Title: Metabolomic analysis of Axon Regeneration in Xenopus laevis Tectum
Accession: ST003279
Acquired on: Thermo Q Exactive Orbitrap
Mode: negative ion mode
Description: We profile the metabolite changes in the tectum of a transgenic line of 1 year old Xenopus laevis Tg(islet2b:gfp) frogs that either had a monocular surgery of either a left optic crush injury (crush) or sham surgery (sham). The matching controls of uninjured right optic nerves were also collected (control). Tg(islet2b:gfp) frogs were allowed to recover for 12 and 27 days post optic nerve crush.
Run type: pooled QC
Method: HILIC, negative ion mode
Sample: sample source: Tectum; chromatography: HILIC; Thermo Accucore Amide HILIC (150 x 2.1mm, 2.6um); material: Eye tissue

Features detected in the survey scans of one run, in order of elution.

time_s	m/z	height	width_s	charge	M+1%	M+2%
848	138.8591	4.5e3	7	-	-	-
848	228.9939	4.4e3	8	-	-	-
851	245.8948	9.1e3	7	-	-	-
851	85.9983	7.7e3	7	-	-	-
851	91.0007	4.7e3	4	-	-	-
852	105.0182	6.7e4	3	-	-	-
852	82.9529	6.3e4	4	-	-	-
852	107.9927	6.2e4	4	-	-	-
852	119.9459	6.1e4	4	-	-	-
852	82.9707	3.4e4	4	-	-	-
852	92.0058	2.3e4	7	-	-	-
852	84.9499	1.9e4	4	-	-	-
852	180.9724	1.6e4	4	-	-	-
852	102.9556	1.6e4	4	-	-	-
852	92.9268	1.5e4	7	-	-	-
852	124.9829	1.4e4	8	-	-	-
852	189.8575	1.3e4	5	-	-	-
852	119.0339	1.2e4	5	-	-	-
852	93.0067	9.5e3	4	-	-	-
852	94.9238	8.7e3	4	-	-	-
853	132.8668	1.1e5	5	-	-	-
853	134.8639	7.2e4	4	-	-	-
853	193.8151	4.8e4	5	-	-	-
853	221.8521	3.2e4	4	-	-	-
853	205.8393	3.1e4	5	-	-	-
853	129.9748	3.1e4	5	-	-	-
853	136.8621	3.0e4	3	-	-	-
853	255.8222	3.0e4	5	-	-	-
853	219.8550	2.9e4	5	-	-	-
853	207.8363	2.7e4	5	-	-	-
853	155.8733	2.3e4	5	-	-	-
853	121.9430	2.2e4	3	-	-	-
853	186.8636	1.7e4	3	-	-	-
853	128.9585	1.6e4	5	-	-	-
853	164.8353	1.6e4	14	-	-	-
853	136.8609	1.1e4	4	-	-	-
853	209.8334	1.0e4	5	-	-	-
853	188.8606	9.2e3	5	-	-	-
853	157.8715	9.1e3	19	-	-	-
853	223.8492	9.0e3	8	-	-	-
853	127.0002	8.6e3	5	-	-	-
853	135.9700	6.3e3	4	-	-	-
853	223.7983	5.9e3	9	-	-	-
853	163.8385	4.9e3	4	-	-	-
853	197.8024	4.8e3	6	-	-	-
853	194.9882	4.2e3	5	-	-	-
853	195.8156	4.0e3	9	-	-	-
853	142.9089	3.9e3	4	-	-	-
856	187.8611	4.6e3	4	-	-	-
857	177.8441	5.4e3	14	-	-	-
857	157.8702	4.9e3	20	-	-	-
857	231.0708	4.7e3	8	-	-	-
857	196.9465	4.2e3	27	-	-	-
857	159.8685	3.9e3	23	-	-	-
857	152.8828	3.8e3	16	-	-	-
857	316.9481	3.8e3	18	-	-	-
857	150.8858	3.7e3	6	-	-	-
857	199.8094	3.5e3	9	-	-	-
859	162.8382	3.9e4	5	-	-	-
859	180.9724	1.7e4	6	-	-	-
859	137.0082	5.3e3	27	-	-	-
859	422.2306	4.3e3	13	-	-	-
859	145.9489	3.8e3	13	-	-	-
861	105.0182	8.7e4	4	-	-	-
861	107.9927	8.1e4	4	-	-	-
861	82.9529	7.0e4	4	-	-	-
861	193.8151	5.7e4	10	-	-	-
861	92.0058	2.9e4	4	-	-	-
861	84.9499	2.1e4	4	-	-	-
861	124.9829	2.1e4	4	-	-	-
861	102.9556	2.1e4	4	-	-	-
861	92.9268	1.8e4	4	-	-	-
861	119.0339	1.5e4	10	-	-	-
861	85.9983	1.4e4	4	-	-	-
861	94.9239	1.1e4	6	-	-	-
861	93.0067	9.1e3	4	-	-	-
861	94.9893	7.3e3	5	-	-	-
861	114.9352	4.1e3	17	-	-	-
861	122.0084	3.9e3	19	-	-	-
861	110.9746	3.8e3	26	-	-	-
864	132.8669	1.1e5	10	-	-	-
864	119.9459	7.1e4	12	-	-	-
864	134.8639	7.1e4	10	-	-	-
864	160.8412	4.7e4	5	-	-	-
864	162.8382	4.5e4	4	-	-	-
864	257.8193	3.9e4	10	-	-	-
864	219.8551	3.6e4	4	-	-	-
864	205.8393	3.6e4	10	-	-	-
864	221.8522	3.5e4	7	-	-	-
864	198.8080	2.8e4	13	-	-	-
864	125.8992	2.4e4	12	-	-	-
864	125.8981	1.6e4	10	-	-	-
864	127.0003	1.3e4	10	-	-	-
864	136.8610	1.3e4	4	-	-	-
864	157.8718	1.2e4	4	-	-	-
864	209.8335	1.2e4	4	-	-	-
864	223.8493	1.1e4	10	-	-	-
864	159.8443	1.0e4	17	-	-	-
864	216.8801	9.5e3	8	-	-	-
864	221.8003	9.4e3	10	-	-	-
864	248.9606	8.9e3	10	-	-	-
864	223.7983	8.6e3	7	-	-	-
864	127.8963	7.2e3	10	-	-	-
864	204.9241	6.9e3	16	-	-	-
864	220.8141	6.7e3	4	-	-	-
864	218.8169	6.5e3	3	-	-	-
864	177.9050	5.9e3	4	-	-	-
864	179.8414	5.2e3	4	-	-	-
864	325.1847	4.4e3	20	-	-	-
864	148.9693	4.2e3	6	-	-	-
864	263.1152	4.2e3	27	-	-	-
864	148.9056	4.2e3	12	-	-	-
864	148.0065	4.1e3	12	-	-	-
864	109.9985	3.9e3	6	-	-	-
864	118.9297	3.5e3	23	-	-	-
864	206.9213	3.4e3	23	-	-	-
864	150.8858	3.4e3	4	-	-	-
864	135.9199	3.2e3	23	-	-	-
865	123.9010	5.6e4	12	-	-	-
865	134.8650	4.8e4	13	-	-	-
865	167.9310	4.3e4	12	-	-	-
865	129.9748	3.8e4	12	-	-	-
865	173.0907	3.1e4	8	-	-	-
865	207.8364	3.0e4	12	-	-	-
865	155.8733	2.9e4	12	-	-	-
865	186.8636	2.8e4	5	-	-	-
865	121.9430	2.2e4	12	-	-	-
865	169.9281	1.8e4	13	-	-	-
865	421.2271	1.8e4	17	-	-	-
865	286.0812	1.5e4	21	-	-	-
865	164.8353	1.4e4	9	-	-	-
865	134.8937	1.3e4	4	-	-	-
865	259.8164	1.2e4	8	-	-	-
865	231.9434	1.1e4	7	-	-	-
865	167.8360	6.7e3	16	-	-	-
865	189.8608	6.7e3	14	-	-	-
865	195.8056	6.3e3	6	-	-	-
865	153.8677	6.1e3	4	-	-	-
865	170.9435	5.5e3	17	-	-	-
865	179.9021	5.4e3	8	-	-	-
865	140.9118	5.3e3	5	-	-	-
865	169.8329	5.1e3	8	-	-	-
865	225.7958	4.9e3	8	-	-	-
865	116.9275	4.3e3	4	-	-	-
865	202.8021	4.3e3	4	-	-	-
865	200.1189	4.2e3	12	-	-	-
865	191.8581	4.0e3	5	-	-	-
866	162.8387	1.5e4	9	-	-	-
871	132.8668	1.1e5	7	-	-	-
871	80.9736	9.2e4	8	-	-	-
871	105.0182	8.9e4	4	1	5	-
871	107.9927	7.7e4	3	-	-	-
871	134.8649	4.7e4	3	-	-	-
871	92.0058	2.8e4	4	-	-	-
871	124.9830	2.1e4	8	-	-	-
871	421.2271	1.9e4	4	-	-	-
871	119.0339	1.8e4	4	-	-	-
871	85.9983	1.3e4	7	-	-	-
871	92.9268	1.2e4	7	-	-	-
871	248.9605	1.1e4	5	-	-	-
871	94.9239	9.9e3	5	-	-	-
871	127.0002	9.7e3	9	-	-	-
871	170.9435	5.9e3	10	-	-	-
871	206.9212	4.9e3	10	-	-	-
871	178.8798	4.3e3	12	-	-	-
871	311.1689	4.1e3	15	-	-	-
871	187.9339	3.5e3	14	-	-	-
871	238.9316	3.4e3	24	-	-	-
871	258.8191	3.4e3	12	-	-	-
874	186.8636	4.5e4	5	-	-	-
874	205.8393	4.1e4	5	-	-	-
874	257.8193	3.9e4	8	-	-	-
874	213.8828	3.7e4	8	-	-	-
874	196.8109	2.9e4	9	1	10	-
874	188.8606	2.8e4	6	-	-	-
874	187.8605	2.8e4	12	-	-	-
874	215.8798	1.7e4	5	-	-	-
874	125.8981	1.6e4	5	1	9	58
874	231.9434	1.6e4	8	-	-	-
874	161.8414	1.4e4	5	-	-	-
874	259.8164	1.2e4	9	-	-	-
874	210.9495	1.1e4	6	1	13	-
874	204.9241	1.0e4	8	-	-	-
874	223.8492	1.0e4	7	-	-	-
874	218.8169	1.0e4	8	-	-	-
874	177.9050	8.5e3	10	-	-	-
874	197.8122	7.4e3	8	-	-	-
874	220.8140	7.0e3	8	-	-	-
874	136.8907	6.4e3	7	-	-	-
874	231.0709	5.6e3	7	-	-	-
874	263.1152	5.6e3	6	-	-	-
874	148.9693	5.6e3	10	-	-	-
874	190.8576	5.3e3	8	-	-	-
874	177.8441	5.1e3	12	-	-	-
874	381.1604	4.6e3	7	-	-	-
874	289.9025	4.4e3	13	-	-	-
874	189.9310	4.2e3	7	-	-	-
874	163.8385	4.0e3	12	-	-	-
874	150.8858	3.8e3	12	-	-	-
875	119.9459	9.0e4	8	-	-	-
